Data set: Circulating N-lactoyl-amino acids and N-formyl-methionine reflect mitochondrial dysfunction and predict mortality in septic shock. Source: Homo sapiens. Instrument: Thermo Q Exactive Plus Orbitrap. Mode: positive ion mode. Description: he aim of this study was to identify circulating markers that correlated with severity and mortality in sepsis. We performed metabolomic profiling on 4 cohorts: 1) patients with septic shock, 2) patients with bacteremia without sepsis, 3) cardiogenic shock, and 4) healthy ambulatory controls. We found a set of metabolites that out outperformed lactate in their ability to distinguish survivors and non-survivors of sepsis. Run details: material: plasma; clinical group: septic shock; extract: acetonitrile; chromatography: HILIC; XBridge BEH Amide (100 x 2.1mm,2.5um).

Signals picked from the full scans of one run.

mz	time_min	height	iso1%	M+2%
216.058	4.44	5.2e4	-	-
112.051	4.44	4.4e4	-	-
353.192	4.46	2.6e5	-	-
148.097	4.46	2.5e5	-	-
172.097	4.46	1.8e5	-	-
174.076	4.46	1.2e5	-	-
203.081	4.46	1.2e5	-	-
324.080	4.46	1.2e5	-	-
196.058	4.46	1.2e5	-	-
134.118	4.46	1.1e5	-	-
243.134	4.46	9.0e4	-	-
233.113	4.46	8.7e4	-	-
116.107	4.46	7.9e4	-	-
107.967	4.46	6.2e4	-	-
356.191	4.46	6.1e4	-	-
123.085	4.46	5.8e4	-	-
110.071	4.46	5.6e4	-	-
115.050	4.46	4.8e4	-	-
175.087	4.46	4.7e4	-	-
129.102	4.48	5.2e5	-	-
88.076	4.48	4.9e5	-	-
206.040	4.48	3.9e5	-	-
104.992	4.48	3.1e5	-	-
162.076	4.48	3.0e5	-	-
144.066	4.48	2.6e5	-	-
143.032	4.48	2.4e5	-	-
192.123	4.48	2.4e5	-	-
126.055	4.48	1.6e5	-	-
346.222	4.48	1.6e5	-	-
120.066	4.48	1.4e5	-	-
146.980	4.48	1.3e5	-	-
351.176	4.48	1.2e5	-	-
186.112	4.48	1.2e5	-	-
255.095	4.48	1.0e5	-	-
99.067	4.48	1.0e5	-	-
188.176	4.48	8.8e4	-	-
111.055	4.48	8.5e4	-	-
144.928	4.48	7.5e4	-	-
162.113	4.48	7.2e4	-	-
97.040	4.48	6.9e4	-	-
258.069	4.48	5.4e4	-	-
197.001	4.48	5.2e4	-	-
111.092	4.48	4.7e4	-	-
185.128	4.48	4.6e4	-	-
204.087	4.50	1.4e6	9	-
186.076	4.50	4.8e5	-	-
296.170	4.50	4.7e5	-	-
199.058	4.50	4.0e5	-	-
128.954	4.50	3.9e5	-	-
211.069	4.50	3.5e5	-	-
132.066	4.50	3.2e5	-	-
465.169	4.50	2.8e5	19	-
75.055	4.50	2.2e5	-	-
128.071	4.50	2.0e5	-	-
189.087	4.50	1.4e5	-	-
302.038	4.50	8.4e4	-	-
415.114	4.50	8.2e4	-	-
73.076	4.50	7.5e4	-	-
288.087	4.50	6.1e4	-	-
224.095	4.50	5.0e4	-	-
168.063	4.52	1.5e6	-	-
175.058	4.52	1.3e6	7	-
119.070	4.52	5.8e5	-	-
203.032	4.52	5.1e5	-	-
147.065	4.52	4.3e5	-	-
210.134	4.52	4.0e5	-	-
158.118	4.52	2.1e5	-	-
215.064	4.52	1.7e5	-	-
230.139	4.52	1.7e5	-	-
209.040	4.52	1.6e5	-	-
87.063	4.52	1.6e5	-	-
245.113	4.52	1.2e5	-	-
235.071	4.52	1.0e5	-	-
267.095	4.52	8.1e4	-	-
330.176	4.52	7.5e4	-	-
96.044	4.52	7.4e4	-	-
144.066	4.54	1.5e6	-	-
114.055	4.54	1.3e6	6	-
356.163	4.54	8.9e5	13	-
85.028	4.54	6.0e5	-	-
154.047	4.54	5.4e5	-	-
204.044	4.54	5.0e5	8	-
148.043	4.54	4.8e5	-	-
162.014	4.54	4.2e5	-	-
359.124	4.54	2.5e5	-	-
102.037	4.54	2.4e5	-	-
240.120	4.54	2.2e5	-	-
129.066	4.54	2.0e5	-	-
243.139	4.54	1.9e5	-	-
173.056	4.54	1.7e5	-	-
371.148	4.54	1.4e5	-	-
159.065	4.54	1.3e5	-	-
217.118	4.54	1.2e5	-	-
363.154	4.54	1.2e5	-	-
220.151	4.54	1.2e5	-	-
279.031	4.54	1.1e5	-	-
285.106	4.54	1.1e5	-	-
189.123	4.54	1.0e5	-	-
72.044	4.54	1.0e5	-	-
378.146	4.54	9.1e4	-	-
265.999	4.54	6.6e4	-	-
135.080	4.54	5.3e4	-	-
234.015	4.54	5.2e4	-	-
446.135	4.54	5.1e4	-	-
334.137	4.54	5.0e4	-	-
201.160	4.54	4.9e4	-	-
156.077	4.54	4.8e4	-	-
194.022	4.56	1.0e6	-	-
122.081	4.56	9.3e5	-	-
222.097	4.56	9.3e5	-	-
102.055	4.56	7.8e5	-	-
200.128	4.56	4.5e5	-	-
228.117	4.56	3.8e5	-	-
306.002	4.56	3.2e5	-	-
151.058	4.56	2.9e5	-	-
87.026	4.56	2.8e5	-	-
156.065	4.56	2.4e5	-	-
203.052	4.56	2.0e5	-	-
408.098	4.56	1.8e5	-	-
195.113	4.56	1.7e5	-	-
433.071	4.56	1.7e5	-	-
151.056	4.56	1.2e5	-	-
284.020	4.56	1.1e5	-	-
219.136	4.56	1.0e5	-	-
175.071	4.56	9.7e4	-	-
98.060	4.56	9.5e4	-	-
134.031	4.56	9.2e4	-	-
251.981	4.56	7.1e4	-	-
147.076	4.56	5.2e4	-	-
262.038	4.58	7.4e5	9	-
224.113	4.58	3.9e5	-	-
350.121	4.58	3.8e5	-	-
137.071	4.58	2.6e5	-	-
356.141	4.58	2.4e5	-	-
625.369	4.58	1.1e5	-	-
138.055	4.60	8.4e5	-	-
215.103	4.60	7.1e5	-	-
180.065	4.60	3.6e5	-	-
268.154	4.62	2.6e5	-	-
198.076	4.62	2.3e5	-	-
822.265	4.62	2.2e5	73	-
120.044	4.62	2.1e5	-	-
630.688	4.62	2.0e5	-	-
94.065	4.62	2.0e5	-	-
834.258	4.62	1.1e5	-	-
298.122	4.64	1.1e6	16	-
328.139	4.64	9.5e5	21	-
523.219	4.64	7.5e5	33	-
254.132	4.64	6.7e5	-	-
236.162	4.64	6.1e5	-	-
334.159	4.64	6.0e5	-	-
260.149	4.64	5.4e5	-	-
811.273	4.64	5.2e5	47	-
114.037	4.64	4.7e5	-	-
440.078	4.64	4.3e5	-	-
338.237	4.64	3.5e5	-	-
335.218	4.64	3.4e5	-	-
96.038	4.64	3.0e5	-	-
273.121	4.64	2.8e5	-	-
139.087	4.64	2.8e5	-	-
85.255	4.64	2.3e5	-	-
383.904	4.64	2.1e5	74	-
594.797	4.64	2.1e5	-	-
173.074	4.64	1.7e5	-	-
319.197	4.64	1.5e5	-	-
412.118	4.64	1.5e5	-	-
222.184	4.64	1.4e5	-	-
110.060	4.64	1.2e5	-	-
156.042	4.66	8.2e5	-	-
141.102	4.66	6.6e5	-	-
800.785	4.66	4.0e5	51	-
500.099	4.66	3.5e5	-	-
247.202	4.66	3.2e5	-	-
527.253	4.66	3.0e5	-	-
481.105	4.66	2.8e5	-	-
269.132	4.66	2.5e5	-	-
811.774	4.66	2.4e5	102	-
800.282	4.66	2.3e5	-	-
100.022	4.66	2.3e5	-	-
442.074	4.66	2.0e5	-	-
483.100	4.66	1.2e5	-	-
594.823	4.66	1.1e5	-	-
227.102	4.66	1.1e5	-	-
487.258	4.66	9.6e4	-	-
214.089	4.66	7.0e4	-	-
118.093	4.68	1.1e6	-	-
118.094	4.68	8.3e5	-	-
294.214	4.68	3.1e5	-	-
502.095	4.68	2.0e5	-	-
619.698	4.68	1.3e5	-	-
317.207	4.68	1.3e5	-	-
101.071	4.68	1.3e5	-	-
495.225	4.70	1.2e6	14	-
442.212	4.70	3.2e5	-	-
201.984	4.70	3.1e5	-	-
386.116	4.70	1.5e5	-	-
90.091	4.70	1.0e5	-	-
105.104	4.72	9.9e5	-	-
178.086	4.72	6.5e5	-	-
444.096	4.72	5.3e5	-	-
